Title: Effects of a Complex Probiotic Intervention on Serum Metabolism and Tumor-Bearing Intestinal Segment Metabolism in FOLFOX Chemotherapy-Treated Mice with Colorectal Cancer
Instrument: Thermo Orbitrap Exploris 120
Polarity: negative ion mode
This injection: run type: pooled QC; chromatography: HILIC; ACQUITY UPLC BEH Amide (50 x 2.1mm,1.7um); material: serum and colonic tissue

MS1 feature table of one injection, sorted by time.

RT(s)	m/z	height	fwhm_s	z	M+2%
120	503.293	5.3e5	3	-	-
120	303.049	4.9e5	5	-	-
120	133.050	4.7e5	4	-	-
120	904.563	4.6e5	3	-	-
120	87.045	4.0e5	4	-	-
120	712.332	2.9e5	4	-	-
120	241.216	2.5e5	66	-	-
120	75.008	2.3e5	4	-	-
120	102.038	2.0e5	3	-	-
120	85.029	1.7e5	3	-	-
121	566.381	2.0e6	3	1	-
121	494.359	1.8e6	3	1	-
121	117.055	1.7e6	3	-	-
121	807.500	1.1e6	3	1	-
121	798.380	8.5e5	4	-	-
121	810.524	8.0e5	7	1	-
121	156.990	7.8e5	4	-	-
121	528.285	6.6e5	4	1	-
121	498.261	6.1e5	3	-	-
121	872.690	5.4e5	6	-	-
121	106.041	4.3e5	4	-	-
121	109.040	4.3e5	9	-	-
121	800.375	3.1e5	3	-	-
121	395.099	2.9e5	3	-	-
121	235.973	2.6e5	6	-	-
121	125.899	2.5e5	3	-	-
121	179.988	2.5e5	3	-	-
122	466.293	1.4e6	3	-	-
122	947.606	1.3e6	3	1	-
122	151.060	9.4e5	3	-	-
122	330.068	3.5e5	6	-	-
122	462.255	2.9e5	5	-	-
122	615.277	2.5e5	3	-	-
122	187.097	1.1e5	3	-	-
122	526.313	1.9e6	3	1	-
122	171.027	8.0e5	3	-	-
122	570.339	7.4e5	6	-	-
122	744.357	6.6e5	3	-	-
122	516.321	6.4e5	3	-	-
122	582.340	6.2e5	3	-	-
122	92.033	5.2e5	2	-	-
122	543.339	4.9e5	3	-	-
122	737.535	4.5e5	7	1	-
122	329.169	4.5e5	3	-	-
122	930.565	3.5e5	4	-	-
122	129.019	2.9e5	5	-	-
122	231.991	2.7e5	3	-	-
122	217.052	2.6e5	4	-	-
122	539.272	2.5e5	3	-	-
123	249.078	8.2e5	3	-	-
123	474.261	6.2e5	4	-	-
123	510.235	4.4e5	3	-	-
123	564.290	4.4e5	3	-	-
123	905.563	3.9e5	4	-	-
123	146.982	3.5e5	7	-	-
123	502.269	3.0e5	3	-	-
123	226.995	2.5e5	11	-	-
123	379.086	1.7e5	3	-	-
123	959.477	1.5e5	6	1	-
123	778.576	9.3e4	7	-	-
124	610.371	7.9e5	5	1	-
124	925.514	5.3e5	3	-	-
124	450.261	5.3e5	3	-	-
124	537.254	4.9e5	3	-	-
124	277.023	4.5e5	8	-	-
124	174.001	3.3e5	7	-	-
124	632.354	3.2e5	4	1	-
124	656.354	2.6e5	5	-	-
124	526.208	2.5e5	3	-	-
124	943.505	2.3e5	5	1	-
124	874.664	1.8e5	6	-	-
124	987.506	1.8e5	4	-	-
124	223.038	1.8e5	3	-	-
124	901.542	9.0e5	4	1	25
124	901.698	5.7e5	5	1	-
124	507.222	5.5e5	3	-	-
124	923.502	4.7e5	4	-	-
124	819.621	3.8e5	4	1	-
124	764.554	3.2e5	7	1	-
124	986.500	1.7e5	6	-	-
124	252.978	1.6e5	6	-	-
124	223.797	8.5e4	13	-	-
125	197.807	1.4e6	3	-	-
125	195.810	1.0e6	4	-	-
125	71.014	8.1e5	5	-	-
125	672.349	7.9e5	3	-	-
125	179.055	7.3e5	5	-	-
125	291.056	7.1e5	5	1	-
125	199.804	6.5e5	3	-	-
125	270.974	4.7e5	5	-	-
125	114.024	2.6e5	5	-	-
125	970.524	2.5e5	9	1	-
125	279.997	2.2e5	4	-	-
125	313.118	2.0e5	5	-	-
125	846.582	1.8e5	5	1	-
125	255.821	1.8e5	9	-	-
125	298.988	1.8e5	5	-	-
125	121.944	1.7e5	5	-	-
125	263.058	1.6e5	4	-	-
125	172.018	1.6e5	4	-	-
125	997.559	1.5e5	5	-	-
125	925.746	1.5e5	5	-	-
125	419.046	1.5e5	5	-	-
125	189.975	1.4e5	6	-	-
125	189.054	1.3e5	5	-	-
125	875.617	1.2e5	4	-	-
125	961.476	1.2e5	4	-	-
125	874.613	1.2e5	5	-	-
126	438.297	9.6e5	3	-	-
126	115.020	8.7e5	6	-	-
126	190.051	6.3e5	5	-	-
126	295.190	3.5e5	5	-	-
126	119.946	3.1e5	20	-	-
126	288.985	2.7e5	6	-	-
126	899.681	1.6e5	5	-	-
126	145.050	1.6e5	7	-	-
126	848.596	1.5e5	5	-	-
126	148.979	1.2e5	8	-	-
126	162.956	1.2e5	7	-	-
126	875.673	9.7e4	5	-	-
126	377.195	1.0e6	3	-	-
126	648.350	8.3e5	3	1	-
126	417.117	5.7e5	3	-	-
126	330.202	4.5e5	4	-	-
126	303.126	1.5e5	5	-	-
127	618.339	9.5e5	3	1	-
127	187.001	1.7e5	9	-	-
127	115.040	1.2e5	10	-	-
127	683.099	1.2e5	41	-	-
127	221.154	1.1e5	7	-	-
128	295.129	1.1e6	3	-	-
128	540.271	6.8e5	3	1	-
128	247.012	3.7e5	9	-	-
128	285.206	3.1e5	5	-	-
128	273.170	2.9e5	6	-	-
128	230.996	2.8e5	5	-	-
128	275.057	1.6e5	5	-	-
128	620.354	1.5e5	3	-	-
128	817.576	1.1e5	7	-	-
128	910.551	1.1e5	5	-	-
128	309.279	1.1e5	13	-	-
128	234.975	9.8e4	7	-	-
128	246.980	8.3e4	18	-	-
128	172.030	6.6e4	3	-	-
128	220.178	6.3e4	19	-	-
128	138.019	4.7e4	13	-	-
128	142.050	4.4e5	3	-	-
128	602.345	1.5e5	4	-	-
128	467.300	1.2e5	4	-	-
128	129.055	1.1e5	10	-	-
128	790.613	9.8e4	7	-	-
128	247.062	9.8e4	10	-	-
128	256.093	8.9e4	5	-	-
128	116.035	8.7e4	3	-	-
128	179.988	7.4e4	11	-	-
128	200.092	6.0e4	4	-	-
128	254.062	5.3e4	15	-	-
129	598.370	1.9e6	3	1	-
129	249.078	9.7e5	5	-	-
129	628.381	6.2e5	3	-	-
129	871.687	4.1e5	10	-	-
129	248.081	2.4e5	4	-	-
129	619.456	1.7e5	8	1	-
129	97.040	8.3e4	7	-	-
129	576.325	6.9e4	3	-	-
129	89.007	6.5e4	4	-	-
129	199.170	6.0e4	44	-	-
129	157.123	4.8e4	40	-	-
130	141.016	1.4e6	7	-	-
130	516.271	5.5e5	3	1	-
130	151.061	5.4e5	5	-	-
130	222.076	2.8e5	3	-	-
130	269.054	2.7e5	4	-	-
130	131.071	2.6e5	4	-	-
130	844.604	1.2e5	11	1	-
130	300.066	1.1e5	9	-	-
130	99.008	8.2e4	13	-	-
130	241.092	7.4e4	4	-	-
130	189.034	6.5e4	5	-	-
130	274.061	6.3e4	10	-	-
130	764.595	6.1e4	6	-	-
130	205.159	5.9e4	22	-	-
130	643.087	5.0e4	29	-	-
130	155.009	1.0e6	3	-	-
130	296.072	6.7e5	4	1	-
130	111.019	5.2e5	3	-	-
130	239.986	4.0e5	3	-	-
130	216.980	3.3e5	3	-	-
130	594.339	3.0e5	6	1	-
130	816.573	1.8e5	7	-	-
130	281.175	1.5e5	6	-	-
130	271.051	1.0e5	3	-	-
130	223.081	9.0e4	10	-	-
130	233.077	8.4e4	4	-	-
130	135.894	8.0e4	11	-	-
130	118.992	7.9e4	6	-	-
130	840.573	7.8e4	6	-	-
130	223.027	6.2e4	16	-	-
130	847.531	4.9e4	6	-	-
130	186.087	4.5e4	7	-	-
130	249.987	4.4e4	7	-	-
130	811.528	4.4e4	6	-	-
130	865.573	4.2e4	13	-	-
131	215.053	1.2e6	3	1	-
131	283.190	8.5e5	5	1	-
131	231.027	4.9e5	3	-	-
131	445.076	4.3e5	3	-	-
131	607.347	4.3e5	2	-	-
131	805.604	2.9e5	2	-	-
131	261.028	2.5e5	3	-	-
131	511.326	2.5e5	2	-	-
131	136.891	1.8e5	18	-	-
131	291.039	1.5e5	3	-	-
131	573.314	1.4e5	3	-	-
131	193.071	1.4e5	2	-	-
131	508.071	1.1e5	3	-	-
131	311.185	8.2e4	4	-	-
131	635.281	6.0e4	9	-	-
131	160.061	5.6e4	3	-	-
131	443.255	5.6e4	3	-	-
131	148.040	4.9e4	13	-	-
131	198.907	4.4e4	9	-	-
131	87.045	4.3e4	6	-	-
131	899.564	4.2e4	7	-	-
131	219.844	4.1e4	7	-	-
131	967.550	4.0e4	8	-	-
131	236.970	3.5e4	4	-	-
132	214.076	2.0e6	2	1	35
132	407.279	1.1e6	4	1	-
132	570.339	1.1e6	3	1	5
132	185.042	7.1e5	3	-	-
132	134.894	5.8e5	18	-	-
132	614.365	5.5e5	2	-	-
132	147.066	4.6e5	3	-	-
132	600.350	2.6e5	3	-	-
132	245.083	1.9e5	3	-	-
132	305.054	1.7e5	2	-	-
132	241.118	1.6e5	3	-	-
132	596.354	1.4e5	3	-	-
132	546.296	1.1e5	3	-	-
132	225.926	9.5e4	18	-	-
132	286.034	5.6e4	6	-	-
132	684.100	4.5e4	20	-	-
132	219.018	4.4e4	6	-	-
132	151.948	3.6e4	5	-	-
132	132.900	3.3e4	14	-	-
132	239.200	3.1e4	6	-	-
132	255.159	7.7e5	3	1	-
132	496.303	6.1e5	3	1	-
132	287.057	4.1e5	3	-	-
132	257.175	3.7e5	4	1	-
132	243.898	1.2e5	12	-	-
132	121.029	1.2e5	36	-	-
132	231.067	8.6e4	6	-	-
132	133.050	5.1e4	8	-	-
132	440.177	4.0e4	8	-	-
133	246.991	7.2e5	3	-	-
133	302.054	4.3e5	3	-	-
133	277.110	2.2e5	3	-	-
133	165.837	1.1e5	13	-	-
133	163.840	9.4e4	13	-	-
133	232.997	5.0e4	6	-	-
133	604.287	4.0e4	11	-	-
133	237.185	3.7e4	16	-	-
133	114.936	3.4e4	25	-	-
134	127.001	2.0e5	7	-	-
134	556.324	1.7e5	3	-	-
134	162.939	1.3e5	33	-	-
134	165.076	8.8e4	3	-	-
134	279.126	8.6e4	3	-	-
134	192.855	6.4e4	13	-	-
134	157.011	5.5e4	5	-	-
134	100.022	4.8e4	6	-	-
134	144.012	4.7e4	4	-	-
134	79.957	2.8e4	12	-	-
134	263.094	1.7e5	3	-	-
134	540.329	1.6e5	5	1	-
134	117.055	1.5e5	5	-	-
134	857.672	8.2e4	6	1	-
134	169.833	7.4e4	11	-	-
134	167.836	4.9e4	11	-	-
134	135.031	4.7e4	21	-	-
134	168.836	3.8e4	7	-	-
134	162.838	3.3e4	6	-	-
134	218.093	3.0e4	23	-	-
134	315.162	2.9e4	4	-	-
135	214.076	3.9e5	3	-	-
135	115.020	3.5e5	3	-	-
135	263.113	3.3e5	3	-	-
135	202.987	2.2e5	6	-	-
135	747.563	2.0e5	5	1	21
135	284.124	1.3e5	3	-	-
135	188.971	7.9e4	3	-	-
135	564.329	6.7e4	3	-	-
135	509.237	5.9e4	3	-	-
135	142.975	5.1e4	6	-	-
135	802.557	5.0e4	3	-	-
135	775.594	4.6e4	5	-	-
135	830.589	4.5e4	3	-	-
135	434.990	3.6e4	5	-	-
135	120.020	2.9e4	10	-	-
135	143.071	2.6e4	17	-	-
135	214.995	2.5e4	6	-	-
135	130.014	2.5e4	13	-	-
135	983.525	2.4e4	5	-	-
136	242.077	9.4e5	4	1	-
136	153.030	2.2e5	4	-	-
136	568.360	1.2e5	4	-	-
136	158.118	1.2e5	4	-	-
136	183.040	1.2e5	4	-	-
136	299.075	7.4e4	4	-	-
136	278.054	6.9e4	4	-	-
136	355.075	6.7e4	3	-	-
136	187.009	5.3e4	5	-	-
136	171.946	4.7e4	6	-	-
136	289.036	3.8e4	4	-	-
136	332.109	3.0e4	3	-	-
137	306.057	1.9e6	4	1	3
137	328.039	7.0e5	4	1	-
137	269.066	4.7e5	3	1	-
137	188.092	1.7e5	3	-	-
137	253.144	1.6e5	6	-	-
137	301.020	1.5e5	4	-	-
137	344.013	1.3e5	4	-	-
137	487.131	9.7e4	3	-	-
137	302.098	5.6e4	4	-	-
137	265.043	4.5e4	4	-	-
137	244.058	4.3e4	3	-	-
137	395.098	4.2e4	5	-	-
137	216.055	4.1e4	7	-	-
137	303.017	3.9e4	3	-	-
137	253.021	2.7e4	18	-	-
137	257.102	2.6e4	3	-	-
137	209.948	4.7e5	13	1	16
137	249.185	8.4e4	6	-	-
137	599.319	3.7e4	4	-	-
138	190.858	9.3e4	13	-	-
138	393.263	7.7e4	5	-	-
138	170.833	6.3e4	26	-	-
138	346.140	4.8e4	5	-	-
138	148.970	4.1e4	25	-	-
138	217.877	3.6e4	20	-	-
139	556.360	1.4e5	3	-	-
139	271.191	1.1e5	9	-	-
139	240.035	5.7e4	22	-	-
139	357.213	2.0e5	4	-	-
139	307.154	1.2e5	5	1	-
139	843.657	8.9e4	3	-	-
139	263.164	7.7e4	5	-	-
139	309.170	4.6e4	6	-	-
139	265.180	3.0e4	4	-	-
139	245.083	3.0e4	4	-	-
140	216.980	2.5e5	4	-	-
140	145.014	1.3e5	12	-	-
140	205.028	6.9e4	15	-	-
140	274.104	6.4e4	10	-	-
140	137.024	5.5e4	7	-	-
140	220.064	5.0e4	3	-	-
140	357.134	3.8e4	3	-	-
140	182.988	3.6e4	37	-	-
140	135.045	2.9e4	13	-	-
140	846.616	2.4e4	10	-	-
140	253.030	2.4e4	17	-	-
141	230.996	1.7e6	4	1	5
141	109.040	3.1e5	12	-	-
141	248.092	1.1e5	23	-	-
141	309.100	9.1e4	3	-	-
141	410.199	7.8e4	4	-	-
141	252.978	7.4e4	4	-	-
141	353.929	6.6e4	4	-	-
141	268.952	6.2e4	4	-	-
141	276.077	6.1e4	10	-	-
141	315.973	4.3e4	3	-	-
141	194.045	4.2e4	5	-	-
141	337.955	4.1e4	3	-	-
142	98.024	6.9e5	7	-	-
142	277.073	2.6e5	11	1	-
142	815.626	6.2e4	2	-	-
142	345.137	3.8e4	4	-	-
142	116.972	3.0e4	15	-	-
143	269.175	3.7e5	5	1	-
143	267.159	9.5e4	6	-	-
143	686.329	9.4e4	2	-	-
143	223.169	7.1e4	5	-	-
143	227.103	5.4e4	4	-	-
143	257.175	2.6e5	7	1	-
143	662.329	7.8e4	4	-	-
143	216.035	5.5e4	8	-	-
143	412.215	5.0e4	3	-	-
143	642.360	4.8e4	3	-	-
143	530.278	4.2e4	4	-	-
144	295.154	5.6e4	4	-	-
145	141.016	1.6e6	7	-	-
145	283.077	1.6e6	6	1	2
145	256.058	4.5e5	7	1	34
145	186.077	5.0e4	5	-	-
145	638.329	4.8e4	3	-	-
145	188.082	6.9e5	4	1	-
145	242.051	6.3e5	10	-	-
145	386.200	2.2e5	4	1	-
